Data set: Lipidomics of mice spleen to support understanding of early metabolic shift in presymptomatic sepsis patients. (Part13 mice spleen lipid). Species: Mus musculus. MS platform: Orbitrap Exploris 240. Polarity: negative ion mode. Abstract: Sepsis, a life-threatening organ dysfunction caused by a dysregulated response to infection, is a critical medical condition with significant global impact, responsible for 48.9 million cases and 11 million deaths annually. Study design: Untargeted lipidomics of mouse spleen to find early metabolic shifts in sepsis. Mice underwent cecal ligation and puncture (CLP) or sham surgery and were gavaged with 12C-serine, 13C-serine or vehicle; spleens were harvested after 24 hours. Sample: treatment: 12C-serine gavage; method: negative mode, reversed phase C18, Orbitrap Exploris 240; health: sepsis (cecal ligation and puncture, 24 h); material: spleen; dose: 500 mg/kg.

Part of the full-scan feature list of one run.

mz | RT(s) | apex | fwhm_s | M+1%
871.183 | 285 | 5.5e5 | 5 | -
923.027 | 285 | 4.1e5 | 8 | -
795.517 | 285 | 3.7e5 | 5 | 63
924.142 | 285 | 3.6e5 | 6 | 66
201.071 | 285 | 2.9e5 | 5 | -
886.114 | 285 | 2.4e5 | 6 | -
952.095 | 285 | 2.4e5 | 7 | 96
889.173 | 285 | 2.3e5 | 6 | -
847.087 | 285 | 2.2e5 | 6 | 86
865.194 | 285 | 2.2e5 | 3 | 63
857.116 | 285 | 2.1e5 | 7 | -
891.090 | 285 | 2.0e5 | 7 | -
576.863 | 285 | 1.9e5 | 6 | -
918.169 | 285 | 1.7e5 | 8 | -
507.121 | 285 | 1.5e5 | 7 | -
918.032 | 286 | 7.4e5 | 9 | -
907.059 | 286 | 5.7e5 | 9 | 48
942.069 | 286 | 5.5e5 | 8 | -
297.047 | 286 | 4.3e5 | 5 | -
203.074 | 286 | 4.0e5 | 5 | -
828.197 | 286 | 3.6e5 | 5 | -
941.147 | 286 | 3.0e5 | 8 | 60
887.116 | 286 | 2.7e5 | 5 | -
838.176 | 286 | 2.5e5 | 5 | -
783.188 | 286 | 2.4e5 | 5 | -
915.191 | 286 | 2.3e5 | 6 | 71
846.165 | 286 | 2.2e5 | 3 | -
919.165 | 286 | 2.1e5 | 7 | -
917.084 | 286 | 2.0e5 | 8 | -
864.193 | 286 | 1.9e5 | 4 | -
227.491 | 286 | 1.6e5 | 6 | -
960.072 | 286 | 1.6e5 | 8 | -
227.496 | 286 | 1.5e5 | 6 | -
916.088 | 286 | 1.4e5 | 8 | -
941.036 | 286 | 1.4e5 | 7 | -
848.161 | 286 | 1.4e5 | 8 | -
911.068 | 286 | 1.2e5 | 6 | -
839.172 | 286 | 3.3e5 | 3 | 40
845.165 | 286 | 2.4e5 | 7 | -
570.846 | 286 | 2.3e5 | 6 | -
970.102 | 286 | 1.9e5 | 4 | -
891.172 | 286 | 1.5e5 | 6 | -
930.072 | 286 | 1.4e5 | 6 | -
872.185 | 287 | 3.8e5 | 6 | -
837.176 | 287 | 2.3e5 | 5 | -
905.062 | 288 | 4.9e5 | 9 | 74
923.141 | 288 | 3.4e5 | 8 | -
946.064 | 288 | 2.7e5 | 7 | -
847.162 | 288 | 2.3e5 | 8 | -
890.090 | 288 | 2.1e5 | 9 | -
889.049 | 288 | 3.5e5 | 8 | 31
917.168 | 288 | 2.5e5 | 8 | -
962.072 | 288 | 1.3e5 | 5 | -
986.112 | 288 | 1.1e5 | 3 | -
849.161 | 288 | 1.1e5 | 3 | -
943.068 | 289 | 3.6e5 | 8 | -
929.068 | 289 | 1.2e5 | 3 | -
857.518 | 290 | 1.2e5 | 5 | -
204.974 | 291 | 1.0e5 | 28 | -
704.026 | 292 | 1.1e5 | 5 | 45
695.130 | 293 | 1.2e5 | 5 | 66
781.114 | 295 | 3.5e5 | 5 | 47
858.132 | 295 | 3.3e5 | 5 | 73
780.116 | 295 | 2.9e5 | 5 | -
808.133 | 295 | 1.2e5 | 5 | 60
699.094 | 295 | 9.4e4 | 5 | -
905.978 | 296 | 7.8e5 | 5 | 55
903.980 | 296 | 5.4e5 | 5 | 73
877.114 | 296 | 3.8e5 | 4 | 51
934.066 | 296 | 3.7e5 | 3 | 61
857.131 | 296 | 3.7e5 | 5 | -
938.090 | 296 | 2.7e5 | 5 | 85
930.062 | 296 | 1.7e5 | 5 | 66
939.014 | 296 | 1.7e5 | 4 | 61
806.135 | 296 | 1.7e5 | 5 | -
807.135 | 296 | 1.4e5 | 5 | -
912.016 | 296 | 1.3e5 | 5 | 63
974.021 | 296 | 1.3e5 | 5 | 75
818.066 | 296 | 1.3e5 | 5 | 51
938.018 | 296 | 1.2e5 | 3 | -
937.014 | 296 | 1.1e5 | 5 | -
948.118 | 296 | 9.6e4 | 4 | 75
845.533 | 297 | 6.2e5 | 5 | 60
779.116 | 297 | 3.3e5 | 5 | -
869.010 | 297 | 1.2e5 | 7 | 83
965.989 | 297 | 1.2e5 | 5 | 79
799.140 | 297 | 9.9e4 | 11 | 73
566.443 | 301 | 1.6e5 | 5 | 32
848.544 | 304 | 1.3e5 | 9 | 52
821.533 | 308 | 7.9e5 | 5 | 51
588.467 | 308 | 2.3e5 | 5 | 27
754.008 | 309 | 2.5e5 | 6 | 54
769.147 | 309 | 1.4e5 | 4 | 53
788.073 | 309 | 1.2e5 | 5 | 70
667.135 | 309 | 6.5e5 | 6 | 49
764.037 | 309 | 3.3e5 | 6 | 67
693.997 | 309 | 2.8e5 | 6 | 56
738.135 | 309 | 2.7e5 | 5 | 56
563.130 | 309 | 2.6e5 | 5 | 44
709.181 | 309 | 1.8e5 | 5 | 54
712.058 | 309 | 1.7e5 | 5 | 52
662.083 | 309 | 1.6e5 | 4 | 43
745.112 | 309 | 1.3e5 | 5 | 59
774.065 | 309 | 1.3e5 | 5 | 60
728.107 | 310 | 5.2e5 | 6 | 56
718.046 | 310 | 4.4e5 | 5 | 37
727.033 | 310 | 1.2e5 | 7 | 57
579.161 | 310 | 9.6e4 | 4 | 35
926.043 | 310 | 9.5e4 | 3 | 41
789.144 | 311 | 4.4e5 | 5 | 74
695.994 | 311 | 3.6e5 | 6 | 54
881.518 | 311 | 2.2e5 | 5 | 53
671.099 | 311 | 2.1e5 | 4 | 56
905.112 | 311 | 1.8e5 | 4 | 57
720.078 | 311 | 1.6e5 | 6 | 56
916.007 | 311 | 1.5e5 | 5 | 64
914.009 | 311 | 1.3e5 | 5 | 70
461.116 | 311 | 1.3e5 | 7 | 48
702.029 | 311 | 1.3e5 | 7 | 55
444.106 | 311 | 1.1e5 | 20 | -
769.502 | 311 | 1.9e5 | 5 | 53
859.130 | 311 | 9.3e4 | 6 | 40
544.173 | 312 | 2.4e5 | 5 | 38
838.010 | 315 | 2.9e5 | 4 | 55
755.114 | 315 | 1.5e5 | 5 | -
850.037 | 315 | 9.6e4 | 7 | 54
829.115 | 316 | 1.8e5 | 5 | 64
297.869 | 316 | 1.1e5 | 73 | -
824.544 | 317 | 2.7e5 | 7 | 43
866.009 | 317 | 1.2e5 | 5 | 58
789.144 | 318 | 5.7e5 | 5 | -
790.145 | 318 | 4.9e5 | 5 | 66
203.087 | 318 | 4.6e5 | 5 | -
831.113 | 318 | 3.6e5 | 6 | 58
804.120 | 318 | 3.1e5 | 5 | 48
833.035 | 318 | 3.0e5 | 5 | -
894.083 | 318 | 2.8e5 | 7 | 53
815.142 | 318 | 2.6e5 | 5 | 77
835.033 | 318 | 2.5e5 | 5 | 75
876.038 | 318 | 2.3e5 | 5 | 79
928.014 | 318 | 2.1e5 | 6 | 89
653.087 | 318 | 1.9e5 | 5 | 48
901.038 | 318 | 1.7e5 | 5 | 70
203.074 | 318 | 1.6e5 | 5 | -
223.840 | 318 | 1.3e5 | 76 | -
902.114 | 318 | 1.2e5 | 7 | -
938.045 | 318 | 1.2e5 | 5 | 66
799.141 | 318 | 1.0e5 | 26 | -
729.178 | 318 | 9.8e4 | 10 | -
802.121 | 319 | 4.0e5 | 5 | -
891.009 | 319 | 1.7e5 | 6 | 63
218.817 | 319 | 1.1e5 | 56 | -
201.071 | 319 | 1.0e5 | 6 | -
632.493 | 319 | 1.0e5 | 5 | -
730.178 | 319 | 1.0e5 | 7 | -
745.550 | 319 | 5.4e5 | 6 | 34
803.122 | 319 | 3.3e5 | 5 | -
903.116 | 319 | 1.5e5 | 5 | 68
834.035 | 320 | 2.0e5 | 6 | -
930.013 | 320 | 1.8e5 | 5 | 70
839.505 | 320 | 1.6e5 | 6 | -
907.536 | 321 | 1.4e5 | 4 | -
901.475 | 321 | 1.2e5 | 5 | -
806.497 | 322 | 7.8e5 | 7 | 50
848.545 | 322 | 2.4e5 | 13 | 45
898.559 | 323 | 6.2e5 | 7 | 57
785.180 | 324 | 1.7e5 | 5 | 55
893.155 | 325 | 7.5e5 | 5 | 90
1007.148 | 325 | 3.6e5 | 6 | 78
1028.049 | 325 | 2.4e5 | 5 | 80
931.130 | 325 | 2.0e5 | 5 | 71
956.151 | 325 | 2.0e5 | 5 | 94
803.105 | 325 | 1.9e5 | 6 | -
929.132 | 325 | 1.8e5 | 6 | 84
804.106 | 325 | 1.6e5 | 6 | 79
748.513 | 325 | 1.5e5 | 14 | 47
820.073 | 325 | 1.3e5 | 7 | 56
872.052 | 325 | 1.1e5 | 5 | 71
812.042 | 326 | 5.6e5 | 5 | 65
842.127 | 326 | 2.2e5 | 5 | 61
1020.018 | 326 | 1.5e5 | 5 | 83
818.029 | 326 | 1.1e5 | 5 | 40
1018.020 | 326 | 1.1e5 | 5 | 83
1439.300 | 326 | 9.6e4 | 4 | 105
845.077 | 326 | 1.4e5 | 6 | 73
835.047 | 326 | 1.0e5 | 5 | 56
207.837 | 328 | 4.7e5 | 76 | -
205.840 | 328 | 4.3e5 | 75 | -
352.853 | 331 | 1.2e5 | 3 | -
305.936 | 331 | 9.5e4 | 48 | -
832.513 | 332 | 2.6e5 | 9 | 63
925.506 | 332 | 1.5e5 | 6 | 58
303.939 | 332 | 1.4e5 | 54 | -
798.529 | 332 | 3.4e5 | 7 | -
789.144 | 332 | 1.6e5 | 5 | 77
987.476 | 332 | 1.0e5 | 6 | 59
888.061 | 333 | 6.4e5 | 6 | 72
779.115 | 333 | 5.3e5 | 5 | -
781.114 | 333 | 5.1e5 | 5 | 55
806.135 | 333 | 4.7e5 | 5 | 82
780.116 | 333 | 4.6e5 | 5 | -
255.822 | 333 | 2.5e5 | 75 | -
892.082 | 333 | 1.4e5 | 7 | 89
876.038 | 333 | 1.3e5 | 5 | 72
833.035 | 333 | 1.1e5 | 5 | 65
815.138 | 333 | 9.5e4 | 5 | 68
299.866 | 334 | 1.1e5 | 75 | -
799.532 | 334 | 1.4e5 | 7 | -
893.009 | 334 | 9.4e4 | 5 | 40
901.038 | 334 | 9.3e4 | 6 | -
1018.020 | 339 | 1.2e5 | 9 | 84
1030.047 | 340 | 4.0e5 | 6 | 61
1028.049 | 340 | 3.5e5 | 6 | 81
893.155 | 340 | 7.2e5 | 7 | 82
1020.018 | 340 | 1.7e5 | 7 | 78
931.131 | 340 | 1.4e5 | 7 | 57
1009.131 | 341 | 3.8e5 | 7 | 92
1007.148 | 341 | 3.6e5 | 7 | 81
1038.078 | 341 | 2.0e5 | 6 | 83
956.152 | 341 | 2.0e5 | 6 | 90
929.132 | 341 | 1.2e5 | 9 | -
1013.491 | 342 | 1.2e5 | 6 | 44
951.521 | 342 | 1.7e5 | 7 | 55
492.109 | 342 | 1.5e5 | 48 | -
219.845 | 343 | 7.9e5 | 76 | -
833.518 | 343 | 2.8e5 | 6 | 46
504.135 | 343 | 1.4e5 | 68 | 30
760.492 | 344 | 2.5e5 | 6 | 48
257.819 | 344 | 2.4e5 | 76 | -
502.138 | 344 | 2.0e5 | 48 | -
821.533 | 344 | 1.7e5 | 7 | 55
512.166 | 344 | 9.6e4 | 54 | -
221.842 | 344 | 5.3e5 | 76 | -
743.139 | 344 | 4.2e5 | 5 | 70
261.892 | 344 | 2.3e5 | 74 | -
217.866 | 344 | 2.2e5 | 75 | -
229.920 | 344 | 2.1e5 | 75 | -
878.032 | 344 | 1.7e5 | 6 | 81
789.144 | 344 | 1.6e5 | 5 | 78
239.949 | 344 | 1.5e5 | 33 | -
797.533 | 344 | 1.4e5 | 7 | -
892.530 | 344 | 1.0e5 | 7 | 52
858.069 | 344 | 9.6e4 | 5 | 24
804.479 | 344 | 9.3e4 | 7 | 42
829.115 | 345 | 4.9e5 | 6 | 68
810.507 | 345 | 4.5e5 | 6 | 57
840.009 | 345 | 3.1e5 | 7 | 56
857.131 | 345 | 3.1e5 | 5 | 70
848.039 | 345 | 2.8e5 | 6 | 75
494.106 | 345 | 1.6e5 | 69 | -
860.111 | 345 | 1.2e5 | 5 | 82
870.001 | 345 | 9.4e4 | 6 | 61
774.529 | 346 | 7.0e5 | 9 | 47
838.011 | 346 | 2.8e5 | 6 | 71
863.162 | 346 | 2.7e5 | 5 | 68
817.158 | 346 | 1.5e5 | 5 | 77
952.052 | 346 | 1.4e5 | 5 | 67
779.115 | 346 | 9.5e4 | 7 | 78
346.018 | 346 | 1.4e5 | 65 | -
944.020 | 347 | 1.0e5 | 6 | 63
956.151 | 350 | 2.4e5 | 7 | 94
1009.127 | 350 | 7.2e5 | 6 | 77
1028.049 | 350 | 6.5e5 | 7 | 93
1007.148 | 350 | 5.2e5 | 7 | 95
803.105 | 350 | 4.8e5 | 8 | -
1020.018 | 350 | 3.8e5 | 6 | 64
1019.020 | 350 | 2.8e5 | 5 | -
1018.020 | 350 | 2.6e5 | 7 | -
1038.078 | 350 | 2.4e5 | 7 | 87
929.132 | 350 | 2.4e5 | 6 | 88
804.106 | 351 | 4.3e5 | 7 | -
805.104 | 351 | 3.7e5 | 7 | 46
931.131 | 351 | 2.9e5 | 7 | 58
809.516 | 351 | 2.1e5 | 12 | -
733.550 | 352 | 2.6e5 | 7 | 41
769.148 | 353 | 7.8e5 | 6 | 61
780.042 | 353 | 6.7e5 | 5 | 54
778.044 | 353 | 6.0e5 | 6 | 66
788.073 | 353 | 4.0e5 | 5 | 65
768.016 | 353 | 1.7e5 | 5 | 54
859.533 | 353 | 5.8e5 | 7 | 48
808.512 | 353 | 3.9e5 | 12 | -
770.013 | 353 | 2.1e5 | 6 | 60
909.549 | 355 | 1.9e5 | 6 | 56
939.161 | 357 | 1.3e5 | 5 | 76
758.497 | 357 | 5.1e5 | 7 | 49
891.009 | 357 | 1.3e5 | 5 | 75
892.084 | 357 | 1.3e5 | 9 | 68
905.977 | 357 | 1.2e5 | 5 | 49
905.112 | 357 | 1.1e5 | 6 | 55
873.563 | 357 | 1.0e5 | 7 | -
806.135 | 358 | 7.1e5 | 7 | -
807.135 | 358 | 6.0e5 | 6 | 77
831.112 | 358 | 1.8e5 | 6 | 63
930.013 | 358 | 1.3e5 | 5 | 45
930.502 | 358 | 1.3e5 | 7 | 62
815.140 | 358 | 1.2e5 | 5 | -
928.016 | 358 | 1.1e5 | 5 | 78
271.921 | 358 | 9.7e4 | 40 | -
210.950 | 359 | 5.7e5 | 79 | -
888.061 | 359 | 4.8e5 | 7 | 84
802.121 | 359 | 1.6e5 | 7 | -
876.039 | 359 | 1.4e5 | 6 | 76
816.141 | 359 | 1.3e5 | 6 | -
804.117 | 359 | 1.2e5 | 5 | -
790.515 | 359 | 1.0e5 | 5 | 49
915.015 | 359 | 1.0e5 | 5 | -
998.489 | 359 | 9.7e4 | 7 | -
866.007 | 359 | 9.6e4 | 6 | 77
916.012 | 359 | 9.5e4 | 5 | 55
868.531 | 359 | 2.6e5 | 7 | 46
893.007 | 359 | 1.1e5 | 6 | -
894.084 | 359 | 1.1e5 | 10 | 83
341.049 | 360 | 3.2e5 | 77 | -
221.889 | 360 | 1.2e5 | 75 | -
231.918 | 361 | 1.3e5 | 75 | -
225.897 | 361 | 1.7e5 | 76 | -
209.834 | 361 | 1.5e5 | 75 | -
219.892 | 361 | 1.3e5 | 71 | -
201.802 | 361 | 9.4e4 | 72 | -
215.868 | 362 | 3.3e5 | 75 | -
493.242 | 363 | 3.1e5 | 66 | 31
299.002 | 363 | 2.7e5 | 78 | -
263.889 | 363 | 1.5e5 | 76 | -
204.974 | 363 | 1.5e5 | 45 | -
954.123 | 363 | 1.4e5 | 6 | 74
607.328 | 363 | 1.0e5 | 29 | -
220.814 | 363 | 9.7e4 | 22 | -
252.997 | 363 | 9.6e4 | 70 | -
256.955 | 363 | 5.1e5 | 79 | -
229.874 | 363 | 1.7e5 | 78 | -
854.494 | 363 | 1.4e5 | 9 | -
308.908 | 363 | 1.0e5 | 75 | -
239.903 | 363 | 9.6e4 | 34 | -
878.126 | 364 | 1.4e5 | 4 | 69
848.008 | 364 | 1.0e5 | 3 | -
916.465 | 364 | 9.6e4 | 5 | -
854.042 | 365 | 7.2e5 | 5 | 69
221.025 | 365 | 3.7e5 | 48 | -
874.099 | 365 | 2.9e5 | 4 | 64
817.152 | 365 | 2.6e5 | 4 | 57
844.013 | 365 | 1.8e5 | 3 | 50
746.169 | 365 | 7.8e5 | 5 | 60
828.562 | 365 | 3.9e5 | 5 | 40
918.547 | 365 | 3.6e5 | 9 | 74
784.512 | 365 | 3.0e5 | 9 | -
980.517 | 365 | 2.1e5 | 9 | -
840.531 | 365 | 1.6e5 | 7 | -
986.534 | 365 | 1.3e5 | 7 | -
719.148 | 366 | 6.8e5 | 5 | 71
593.122 | 366 | 4.9e5 | 6 | -
1048.505 | 366 | 1.2e5 | 5 | -
684.173 | 366 | 1.1e5 | 5 | -
773.203 | 366 | 1.0e5 | 4 | -
685.171 | 366 | 9.5e4 | 2 | -
595.121 | 367 | 2.8e5 | 5 | -
964.110 | 367 | 1.9e5 | 10 | -
1019.085 | 367 | 3.8e5 | 9 | 83
1026.114 | 367 | 2.7e5 | 8 | -
973.098 | 367 | 1.8e5 | 10 | -
955.076 | 367 | 1.8e5 | 10 | -
990.108 | 367 | 1.5e5 | 9 | -
922.180 | 368 | 2.1e5 | 7 | -
961.138 | 368 | 2.1e5 | 5 | 70
785.516 | 368 | 1.5e5 | 9 | -
1037.087 | 368 | 1.3e5 | 9 | -
874.179 | 368 | 1.2e5 | 7 | -
736.491 | 369 | 5.6e5 | 7 | 49
1016.085 | 369 | 5.4e5 | 10 | 94
991.190 | 369 | 2.9e5 | 10 | -
876.575 | 369 | 2.0e5 | 8 | -
920.184 | 369 | 1.9e5 | 10 | -
963.193 | 369 | 1.8e5 | 8 | -
201.071 | 369 | 1.8e5 | 9 | -
1034.090 | 369 | 1.7e5 | 8 | 72
1029.113 | 369 | 1.7e5 | 6 | -
945.203 | 369 | 7.2e5 | 7 | 67
996.045 | 369 | 4.8e5 | 12 | -
979.076 | 369 | 4.1e5 | 11 | -
981.077 | 369 | 4.0e5 | 12 | 70
939.159 | 369 | 3.8e5 | 6 | 91
998.161 | 369 | 3.8e5 | 6 | 69
997.160 | 369 | 3.7e5 | 8 | -
902.215 | 369 | 3.2e5 | 6 | -
931.133 | 369 | 3.1e5 | 7 | 77
203.074 | 369 | 3.0e5 | 8 | -
1015.165 | 369 | 2.9e5 | 9 | 93
989.209 | 369 | 2.8e5 | 5 | 77
745.502 | 369 | 2.4e5 | 7 | -
227.493 | 369 | 1.7e5 | 7 | -
857.205 | 369 | 1.6e5 | 5 | -
299.044 | 369 | 1.5e5 | 4 | -
953.121 | 369 | 1.5e5 | 14 | -
993.109 | 369 | 1.4e5 | 6 | -
938.213 | 369 | 1.4e5 | 5 | -
994.184 | 369 | 1.2e5 | 8 | -
1002.086 | 369 | 1.2e5 | 12 | -
310.870 | 369 | 1.0e5 | 5 | -
203.087 | 370 | 7.7e5 | 8 | -
893.155 | 370 | 5.3e5 | 6 | -
